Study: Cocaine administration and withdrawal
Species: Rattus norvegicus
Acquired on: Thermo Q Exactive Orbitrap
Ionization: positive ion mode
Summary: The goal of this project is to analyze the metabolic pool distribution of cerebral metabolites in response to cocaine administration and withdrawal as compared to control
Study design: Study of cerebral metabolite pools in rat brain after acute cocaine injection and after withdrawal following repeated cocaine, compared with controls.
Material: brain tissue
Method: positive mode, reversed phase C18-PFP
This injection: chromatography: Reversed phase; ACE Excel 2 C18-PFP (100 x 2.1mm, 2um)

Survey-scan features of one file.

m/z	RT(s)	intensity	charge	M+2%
308.3	31	6.0e4	-	-
249.9	32	3.5e4	-	-
254.1	32	2.9e4	-	-
213.1	32	2.7e4	-	-
432.2	32	2.6e4	-	-
306.6	32	5.0e4	-	-
415.7	32	4.2e4	-	-
231.0	32	3.6e4	-	-
499.3	32	3.2e4	-	-
422.1	32	3.0e4	-	-
501.0	32	2.8e4	-	-
256.0	32	2.6e4	-	-
164.2	33	8.2e4	-	-
194.8	33	7.2e4	-	-
248.8	33	6.9e4	-	-
515.3	33	4.3e4	-	-
516.4	33	3.8e4	-	-
436.8	33	3.3e4	-	-
502.8	33	3.2e4	-	-
691.6	33	3.1e4	-	-
472.4	33	3.0e4	-	-
470.9	33	3.0e4	-	-
615.0	33	2.7e4	-	-
528.5	33	2.7e4	-	-
400.6	33	9.9e4	-	-
234.0	33	8.9e4	-	-
305.7	33	7.2e4	-	-
251.0	33	7.2e4	-	-
400.0	33	6.9e4	-	-
402.6	33	6.7e4	-	-
247.9	33	6.0e4	-	-
184.2	33	5.4e4	-	-
217.0	33	5.1e4	-	-
430.0	33	4.7e4	-	-
236.9	33	4.4e4	-	-
416.6	33	4.4e4	-	-
487.1	33	4.1e4	-	-
319.0	33	3.9e4	-	-
414.9	33	3.9e4	-	-
473.3	33	3.7e4	-	-
